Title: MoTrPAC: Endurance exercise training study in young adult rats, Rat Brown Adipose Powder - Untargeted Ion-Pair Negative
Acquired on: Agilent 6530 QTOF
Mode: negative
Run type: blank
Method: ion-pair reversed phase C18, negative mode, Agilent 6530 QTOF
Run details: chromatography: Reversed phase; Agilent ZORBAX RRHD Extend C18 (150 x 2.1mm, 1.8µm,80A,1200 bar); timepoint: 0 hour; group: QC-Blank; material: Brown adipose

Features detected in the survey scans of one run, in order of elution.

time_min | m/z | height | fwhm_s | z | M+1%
6.37 | 487.009 | 4.8e3 | 6 | - | -
6.37 | 362.038 | 4.6e3 | 6 | - | -
6.37 | 460.006 | 4.5e3 | 5 | - | -
6.37 | 444.042 | 4.4e3 | 5 | - | -
6.37 | 401.074 | 4.4e3 | 4 | - | -
6.37 | 346.979 | 4.3e3 | 5 | - | -
6.37 | 519.110 | 4.3e3 | 4 | - | -
6.37 | 529.055 | 4.3e3 | 5 | 1 | 34
6.37 | 324.997 | 4.2e3 | 6 | - | -
6.37 | 598.046 | 4.1e3 | 5 | - | -
6.37 | 380.036 | 4.1e3 | 8 | - | -
6.37 | 435.015 | 4.0e3 | 5 | 1 | 43
6.37 | 408.015 | 3.8e3 | 8 | - | -
6.37 | 376.244 | 3.6e3 | 4 | - | -
6.37 | 247.015 | 3.6e3 | 10 | - | -
6.37 | 256.041 | 3.6e3 | 6 | - | -
6.37 | 362.905 | 3.4e3 | 5 | - | -
6.37 | 569.013 | 3.4e3 | 5 | - | -
6.37 | 470.037 | 3.3e3 | 8 | - | -
6.37 | 516.041 | 3.3e3 | 5 | - | -
6.37 | 432.003 | 3.2e3 | 6 | - | -
6.37 | 412.339 | 3.1e3 | 4 | - | -
6.37 | 437.043 | 2.8e3 | 5 | - | -
6.37 | 519.049 | 2.6e3 | 5 | - | -
6.37 | 90.934 | 2.5e3 | 6 | - | -
6.37 | 575.030 | 2.4e3 | 4 | - | -
6.37 | 450.973 | 2.3e3 | 14 | - | -
6.37 | 204.968 | 2.2e3 | 6 | - | -
6.37 | 523.039 | 2.1e3 | 4 | - | -
6.37 | 89.927 | 2.0e3 | 7 | - | -
6.39 | 490.018 | 4.8e3 | 7 | - | -
6.39 | 453.069 | 4.7e3 | 6 | - | -
6.39 | 562.075 | 4.7e3 | 5 | - | -
6.39 | 604.060 | 4.5e3 | 6 | - | -
6.39 | 555.080 | 4.4e3 | 4 | - | -
6.39 | 231.955 | 4.0e3 | 7 | - | -
6.39 | 477.062 | 4.0e3 | 5 | - | -
6.39 | 486.030 | 3.7e3 | 6 | - | -
6.39 | 631.068 | 3.6e3 | 5 | - | -
6.39 | 441.036 | 3.4e3 | 5 | - | -
